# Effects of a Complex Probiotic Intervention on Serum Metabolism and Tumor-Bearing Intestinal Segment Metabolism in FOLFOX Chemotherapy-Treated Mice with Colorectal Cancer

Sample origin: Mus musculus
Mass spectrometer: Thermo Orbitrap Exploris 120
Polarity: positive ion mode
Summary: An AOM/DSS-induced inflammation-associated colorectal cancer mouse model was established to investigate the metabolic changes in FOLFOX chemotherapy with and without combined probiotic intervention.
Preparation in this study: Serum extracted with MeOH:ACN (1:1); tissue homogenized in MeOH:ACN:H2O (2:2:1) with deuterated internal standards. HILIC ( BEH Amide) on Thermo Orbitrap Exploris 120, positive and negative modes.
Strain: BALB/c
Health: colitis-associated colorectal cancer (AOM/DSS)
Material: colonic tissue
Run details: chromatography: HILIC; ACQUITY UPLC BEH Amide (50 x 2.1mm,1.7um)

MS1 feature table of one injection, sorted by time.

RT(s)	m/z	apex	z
277	893.792	1.8e6	-
277	754.410	9.4e5	2
277	894.126	9.0e5	-
277	347.074	8.7e5	-
277	184.096	8.2e5	-
277	184.009	7.2e5	-
277	894.460	4.6e5	-
277	724.740	2.7e5	-
277	524.958	1.7e6	3
277	754.660	1.5e6	-
277	98.985	5.5e5	-
277	1116.895	4.7e5	-
277	1114.317	4.6e5	-
277	1045.529	3.9e5	2
277	1114.601	3.2e5	-
277	499.973	3.1e5	-
277	627.857	2.8e5	-
277	684.256	2.4e5	-
278	286.087	2.4e6	1
278	125.000	1.1e6	-
278	325.092	9.3e5	-
278	908.221	5.9e5	-
278	204.147	3.6e5	-
278	1116.751	3.6e5	-
278	1117.037	3.2e5	-
278	273.174	2.9e5	-
278	466.085	2.9e5	-
278	556.820	2.8e5	2
278	1066.376	2.6e5	-
278	585.067	2.3e5	-
279	185.071	3.3e6	-
279	222.029	2.5e6	-
279	487.098	1.1e6	-
279	427.108	1.0e6	-
279	326.014	9.0e5	-
279	86.096	7.4e5	-
279	304.032	6.9e5	-
279	98.985	6.4e5	-
279	1114.459	5.5e5	-
279	618.354	5.5e5	-
279	352.064	4.9e5	-
279	363.999	4.4e5	-
279	1066.575	4.2e5	-
279	198.089	2.7e5	-
279	507.072	2.6e5	-
279	334.053	2.5e5	-
279	342.016	1.2e6	-
279	389.121	6.6e5	-
279	560.287	5.7e5	2
279	366.053	4.3e5	-
279	341.988	3.7e5	-
279	304.098	3.6e5	-
279	443.965	2.9e5	-
279	142.035	2.3e5	-
280	340.028	1.6e6	1
280	582.806	1.1e6	2
280	345.078	9.3e5	-
280	655.793	3.6e5	-
280	882.713	3.0e5	-
281	184.093	7.7e5	-
281	656.079	3.6e5	-
281	184.134	2.6e5	-
281	655.936	6.0e5	-
281	765.090	3.4e5	-
282	184.102	3.2e5	-
283	375.224	7.8e5	-
283	518.244	3.9e5	-
283	771.335	3.6e5	-
283	437.261	1.9e6	2
283	442.747	7.7e5	2
283	425.207	7.7e5	-
283	372.556	6.8e5	-
283	184.052	3.6e5	-
283	760.552	2.8e5	2
283	760.928	2.6e5	-
284	323.697	1.3e6	-
284	478.769	7.8e5	2
284	203.007	2.8e5	-
285	484.277	3.1e6	1
285	316.690	1.0e6	2
285	832.086	2.8e5	-
285	869.486	2.4e5	-
285	259.146	2.4e5	-
286	451.240	6.4e5	3
286	627.201	4.2e5	-
287	300.682	5.4e5	-
287	358.185	3.3e5	-
287	673.298	2.7e5	2
287	280.661	2.5e5	-
287	116.070	2.0e6	-
287	133.097	1.5e6	-
287	480.777	1.0e6	2
287	115.086	3.0e5	-
288	295.078	2.6e5	-
289	328.695	2.2e6	2
289	197.101	7.0e5	-
289	381.722	2.5e5	2
290	546.806	2.5e5	2
291	189.135	2.2e6	1
291	176.116	2.0e6	1
291	130.097	2.4e5	-
291	158.092	3.4e6	1
291	561.285	9.5e5	2
291	205.154	2.8e5	-
292	130.086	1.6e6	1
292	301.152	1.5e6	-
292	84.081	5.7e5	-
292	309.166	3.3e5	-
292	169.094	2.8e5	-
293	175.126	6.4e5	-
293	364.203	6.2e5	2
293	704.841	3.6e5	2
293	157.108	3.4e5	-
293	325.160	8.7e5	1
293	305.186	2.7e5	-
293	252.163	2.5e5	-
294	550.963	3.0e5	3
294	272.171	2.7e5	-
295	185.116	5.3e5	2
295	514.292	8.6e5	2
295	434.741	5.3e5	2
295	422.235	2.5e5	2
295	353.194	2.4e5	-
296	491.762	6.4e5	2
296	110.071	5.4e5	-
296	343.197	2.3e5	3
297	240.111	4.6e5	-
297	916.165	2.9e5	3
297	916.278	2.8e5	3
297	1030.811	2.7e5	-
297	916.721	2.6e5	-
297	1030.935	2.4e5	-
297	427.733	3.9e5	2
297	151.061	3.6e5	-
297	379.708	3.3e5	2
297	916.388	3.2e5	-
297	385.716	3.1e5	-
298	161.128	2.5e6	1
298	114.066	2.5e6	-
298	260.148	3.2e5	-
298	144.102	2.7e5	-
298	230.635	2.4e5	-
298	341.218	2.3e5	-
299	484.754	3.1e5	2
299	273.653	4.3e5	2
302	298.187	4.4e5	-
302	193.132	2.7e5	-
302	175.143	1.1e6	1
302	152.070	4.8e5	-
303	357.250	3.4e6	1
303	166.086	2.7e5	-
303	179.128	2.4e5	-
303	615.350	2.4e5	2
304	323.205	3.1e5	2
304	208.156	2.9e5	-
304	243.157	5.1e5	2
305	186.123	2.4e5	-
306	369.250	2.0e6	1
306	106.086	3.1e5	-
306	316.198	2.6e5	2
306	259.176	2.3e5	-
307	188.176	3.3e6	1
307	278.881	3.1e5	-
307	222.001	2.4e5	-
308	251.166	4.2e5	2
308	262.907	3.3e5	-
309	114.066	2.5e6	-
309	122.081	9.6e5	1
309	302.244	4.5e5	1
309	226.180	3.1e5	-
309	300.892	2.6e5	-
309	288.253	2.5e5	1
309	244.178	2.3e5	-
309	200.188	2.3e5	-
310	104.070	5.6e5	-
310	228.196	4.8e5	1
310	276.196	4.5e5	1
310	165.102	2.5e5	-
310	74.060	4.6e5	-
310	179.118	3.9e5	-
310	123.055	2.3e5	-
311	616.177	3.1e5	1
311	126.055	2.5e5	-
313	158.922	4.1e5	-
313	97.076	1.4e6	1
313	142.948	6.6e5	-
314	164.930	3.3e5	-
315	144.982	1.1e6	1
315	137.107	2.9e5	-
315	177.138	2.3e5	-
315	236.899	2.4e5	-
315	165.138	2.3e5	-
316	158.165	2.8e6	1
316	220.925	3.7e5	-
316	180.904	2.7e5	-
318	146.980	5.8e5	-
318	120.081	4.1e5	-
319	72.081	9.7e5	-
319	89.107	6.1e5	-
320	146.165	4.2e5	1
327	130.159	9.5e5	1
327	107.967	9.6e5	-
340	74.096	1.9e6	-
352	139.915	7.3e5	-
